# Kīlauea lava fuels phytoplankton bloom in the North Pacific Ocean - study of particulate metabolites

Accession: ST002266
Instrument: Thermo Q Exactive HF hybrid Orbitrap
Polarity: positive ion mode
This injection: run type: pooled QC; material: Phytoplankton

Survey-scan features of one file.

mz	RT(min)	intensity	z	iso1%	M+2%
304.6904	8.00	3.6e4	-	-	-
197.0201	8.00	5.5e4	-	-	-
110.5220	8.02	6.9e5	-	-	-
359.1815	8.02	5.2e4	-	-	-
144.9686	8.02	3.4e4	-	-	-
182.1361	8.02	7.1e5	-	-	-
188.5634	8.02	2.2e5	-	-	-
177.0546	8.03	1.2e5	-	-	-
183.9884	8.03	5.0e4	-	-	-
149.0234	8.03	3.5e5	-	-	-
223.0965	8.04	1.0e5	-	-	-
311.1363	8.04	5.7e4	-	-	-
179.1067	8.05	3.6e4	-	-	-
156.9906	8.05	2.2e5	-	-	-
304.6904	8.05	3.5e4	-	-	-
167.9986	8.06	1.6e5	-	-	-
141.9835	8.06	5.5e4	-	-	-
122.5570	8.06	4.1e4	-	-	-
92.5228	8.06	3.9e4	-	-	-
209.0767	8.06	7.6e4	-	-	-
183.9883	8.06	4.1e4	-	-	-
101.7687	8.06	3.5e4	-	-	-
193.1021	8.07	5.6e4	-	-	-
219.1872	8.08	9.8e4	-	-	-
344.2069	8.08	5.0e4	-	-	-
215.1642	8.08	4.9e4	-	-	-
194.0595	8.09	3.7e4	-	-	-
156.9907	8.10	2.3e5	-	-	-
188.5635	8.10	2.1e5	-	-	-
209.0767	8.10	6.8e4	-	-	-
222.6061	8.10	6.2e4	-	-	-
331.1905	8.11	5.3e4	-	-	-
430.2834	8.11	8.4e4	-	-	-
155.9873	8.11	4.7e4	-	-	-
181.0478	8.12	1.3e5	-	-	-
102.0274	8.12	8.4e4	-	-	-
249.1850	8.12	4.3e4	-	-	-
111.0206	8.14	5.7e5	-	-	-
188.5635	8.14	2.2e5	-	-	-
267.1956	8.14	7.5e4	-	-	-
183.9885	8.15	4.8e4	-	-	-
90.5074	8.15	3.7e4	-	-	-
295.2269	8.15	1.8e5	1	18	-
530.3330	8.15	4.3e4	-	-	-
226.1276	8.15	3.7e4	-	-	-
111.0206	8.16	5.8e5	-	-	-
218.1571	8.16	3.9e4	-	-	-
139.0293	8.16	4.1e4	-	-	-
111.5220	8.18	5.0e4	-	-	-
181.0902	8.19	1.1e5	-	-	-
199.1693	8.19	8.5e4	-	-	-
183.0339	8.19	4.3e4	-	-	-
181.1587	8.20	4.9e4	-	-	-
331.2479	8.20	2.5e5	1	20	-
313.2373	8.20	1.1e5	-	-	-
353.2299	8.20	7.5e4	-	-	-
156.9906	8.21	2.2e5	-	-	-
102.0410	8.21	9.2e4	-	-	-
102.0917	8.21	6.9e4	-	-	-
122.5566	8.21	4.9e4	-	-	-
144.9943	8.21	4.1e4	-	-	-
222.6075	8.22	5.9e4	-	-	-
111.5220	8.22	4.3e4	-	-	-
131.0351	8.22	3.5e4	-	-	-
111.0206	8.23	5.8e5	-	-	-
285.1374	8.24	1.1e5	-	-	-
122.5577	8.24	4.0e4	-	-	-
116.0529	8.25	1.4e5	-	-	-
209.0768	8.25	7.3e4	-	-	-
225.1961	8.26	3.1e5	-	-	-
188.5634	8.26	2.5e5	-	-	-
293.2110	8.26	5.7e4	-	-	-
277.1070	8.26	5.7e4	-	-	-
99.0141	8.26	4.0e4	-	-	-
218.1570	8.26	3.8e4	-	-	-
325.1255	8.26	3.6e4	-	-	-
172.9564	8.26	5.8e5	-	-	-
180.5744	8.27	4.8e4	-	-	-
111.5217	8.27	4.3e4	-	-	-
552.2654	8.27	3.9e4	-	-	-
95.0496	8.27	3.8e5	1	8	-
209.0766	8.27	1.2e5	-	-	-
167.5484	8.27	1.1e5	-	-	-
148.1120	8.27	7.3e4	-	-	-
222.6058	8.27	6.5e4	-	-	-
190.0582	8.27	5.1e4	-	-	-
112.0374	8.27	4.6e4	-	-	-
236.0716	8.27	3.5e4	-	-	-
188.5634	8.28	3.7e5	-	-	-
103.0323	8.28	1.9e5	-	-	-
274.0896	8.28	8.0e4	2	34	-
172.1525	8.28	6.4e4	-	-	-
102.0917	8.28	7.4e4	-	-	-
196.5497	8.28	6.1e4	-	-	-
187.1263	8.28	5.6e4	-	-	-
95.0443	8.29	3.0e5	-	-	-
226.1994	8.29	5.8e4	-	-	-
111.0920	8.29	5.4e4	-	-	-
230.2479	8.29	3.8e4	-	-	-
260.5551	8.29	4.8e4	-	-	-
209.5730	8.29	3.7e4	-	-	-
183.1358	8.30	6.7e4	-	-	-
172.1152	8.30	5.1e4	-	-	-
111.0237	8.30	3.9e4	-	-	-
176.5538	8.30	3.6e4	-	-	-
181.0478	8.31	1.5e5	-	-	-
181.0716	8.32	5.2e4	-	-	-
327.1801	8.32	4.9e4	-	-	-
228.2323	8.32	4.9e4	-	-	-
200.9910	8.32	4.6e4	-	-	-
95.0496	8.33	3.2e5	-	-	-
156.9906	8.33	2.2e5	-	-	-
111.5221	8.33	5.7e4	-	-	-
124.0450	8.33	5.7e4	-	-	-
257.1586	8.33	4.7e4	-	-	-
143.5621	8.33	4.6e4	-	-	-
102.0917	8.33	8.5e4	-	-	-
183.9884	8.33	4.9e4	-	-	-
223.1625	8.35	2.5e5	-	-	-
183.1395	8.35	1.3e5	-	-	-
151.0052	8.35	3.8e4	-	-	-
148.0342	8.36	3.5e4	-	-	-
189.0597	8.37	1.1e5	-	-	-
167.5484	8.38	8.2e4	-	-	-
311.1851	8.38	3.8e4	-	-	-
111.0206	8.38	5.2e5	-	-	-
222.6075	8.38	6.2e4	-	-	-
184.1328	8.38	5.5e4	-	-	-
122.5566	8.39	3.9e4	-	-	-
144.9688	8.39	3.8e4	-	-	-
165.9830	8.39	8.0e4	-	-	-
156.9906	8.40	2.0e5	-	-	-
197.0202	8.40	6.0e4	-	-	-
199.9880	8.40	7.9e5	-	-	-
224.1658	8.40	3.6e4	-	-	-
200.9913	8.42	4.6e4	-	-	-
198.0172	8.42	4.5e4	-	-	-
102.3008	8.42	3.9e4	-	-	-
101.7687	8.42	3.5e4	-	-	-
156.9907	8.42	2.1e5	-	-	-
181.0477	8.42	1.2e5	-	-	-
95.0496	8.43	2.8e5	-	-	-
415.2327	8.44	6.6e4	-	-	-
450.2698	8.44	4.4e4	-	-	-
293.2110	8.44	4.3e4	-	-	-
193.1588	8.45	5.1e4	-	-	-
217.1223	8.45	3.5e4	-	-	-
102.0272	8.45	8.8e4	-	-	-
104.0090	8.45	4.9e4	-	-	-
209.0767	8.46	8.8e4	-	-	-
228.1959	8.46	7.8e5	1	14	-
111.0206	8.46	6.1e5	-	-	-
211.1693	8.46	6.2e4	-	-	-
250.1778	8.46	4.7e4	-	-	-
183.9884	8.46	4.1e4	-	-	-
273.2536	8.46	3.5e4	-	-	-
156.9906	8.47	2.1e5	-	-	-
331.2480	8.48	1.1e5	-	-	-
197.0201	8.48	6.3e4	-	-	-
313.2374	8.48	8.3e4	-	-	-
295.2268	8.48	6.7e4	-	-	-
353.2298	8.48	4.2e4	-	-	-
209.0768	8.49	1.0e5	-	-	-
265.1799	8.49	9.5e4	-	-	-
268.1544	8.49	4.0e4	-	-	-
111.5222	8.49	4.6e4	-	-	-
122.5372	8.51	4.3e4	-	-	-
111.0920	8.51	7.1e5	-	-	-
97.0765	8.51	8.1e4	-	-	-
111.0206	8.52	5.2e5	-	-	-
295.1904	8.52	4.7e4	-	-	-
299.1853	8.53	3.9e4	-	-	-
141.0139	8.53	9.4e4	-	-	-
316.2482	8.53	5.1e4	-	-	-
281.1747	8.53	3.6e4	-	-	-
267.1955	8.53	3.5e4	-	-	-
172.1695	8.54	5.7e5	1	10	-
188.5634	8.54	2.2e5	-	-	-
181.0478	8.54	1.4e5	-	-	-
209.1900	8.55	5.0e4	-	-	-
235.1329	8.56	5.4e4	-	-	-
122.5563	8.56	4.1e4	-	-	-
269.2111	8.57	1.4e5	-	-	-
276.0148	8.57	1.0e5	1	18	-
144.9937	8.57	3.8e4	-	-	-
110.5190	8.57	1.4e5	-	-	-
284.0409	8.57	5.3e4	-	-	-
258.2064	8.58	7.7e4	-	-	-
111.5221	8.58	5.7e4	-	-	-
114.0174	8.58	3.7e4	-	-	-
240.1959	8.59	7.2e4	-	-	-
197.0202	8.59	6.7e4	-	-	-
183.9884	8.59	3.7e4	-	-	-
156.9907	8.59	2.1e5	-	-	-
102.0270	8.59	8.2e4	-	-	-
144.9705	8.59	4.1e4	-	-	-
167.5484	8.60	7.0e4	-	-	-
328.2119	8.60	5.7e4	-	-	-
271.0028	8.60	5.4e4	-	-	-
328.1642	8.60	5.1e4	-	-	-
